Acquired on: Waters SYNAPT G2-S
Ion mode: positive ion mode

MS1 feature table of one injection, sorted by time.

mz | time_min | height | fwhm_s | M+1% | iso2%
507.564 | 7.27 | 1.2e3 | 5 | - | -
499.581 | 7.27 | 7.8e2 | 5 | - | -
489.592 | 7.28 | 2.1e3 | 4 | - | -
978.172 | 7.28 | 5.8e2 | 4 | - | -
873.151 | 7.29 | 6.7e2 | 7 | - | -
136.062 | 7.29 | 1.2e3 | 7 | - | -
866.195 | 7.29 | 8.8e2 | 4 | - | -
384.564 | 7.29 | 8.3e2 | 4 | 28 | -
433.601 | 7.30 | 1.1e3 | 6 | 50 | -
194.118 | 7.37 | 5.8e2 | 5 | - | -
150.114 | 7.43 | 5.8e2 | 2 | - | -
976.183 | 7.46 | 7.3e2 | 2 | - | -
489.092 | 7.47 | 1.3e3 | 4 | 11 | -
489.592 | 7.49 | 7.2e2 | 2 | - | -
872.147 | 7.49 | 7.1e2 | 5 | - | -
140.002 | 7.49 | 6.2e2 | 6 | - | -
977.176 | 7.50 | 5.5e2 | 2 | - | -
428.037 | 7.50 | 6.2e2 | 8 | - | -
436.579 | 7.53 | 5.5e2 | 3 | - | -
463.130 | 7.57 | 2.6e3 | 6 | 24 | -
365.154 | 7.57 | 1.1e3 | 6 | - | -
485.110 | 7.57 | 6.3e2 | 3 | - | -
280.098 | 7.59 | 7.4e2 | 3 | - | -
488.593 | 7.62 | 7.3e2 | 3 | - | -
488.590 | 7.66 | 6.3e2 | 3 | - | -
658.631 | 7.71 | 6.0e2 | 4 | - | -
226.180 | 7.73 | 6.3e2 | 2 | - | -
280.097 | 7.73 | 6.8e2 | 5 | - | -
266.172 | 7.74 | 8.0e2 | 6 | - | -
445.120 | 7.82 | 9.5e2 | 4 | 26 | -
182.191 | 7.85 | 6.7e3 | 8 | 15 | -
252.198 | 7.88 | 5.5e2 | 3 | - | -
210.185 | 7.95 | 8.0e2 | 4 | - | -
309.215 | 8.02 | 7.7e2 | 4 | - | -
325.189 | 8.04 | 5.5e2 | 2 | - | -
184.170 | 8.05 | 1.7e3 | 3 | - | -
894.224 | 8.16 | 6.0e2 | 1 | - | -
625.317 | 8.21 | 7.8e2 | 4 | - | -
367.209 | 8.28 | 8.1e2 | 6 | - | -
210.186 | 8.32 | 7.3e2 | 3 | - | -
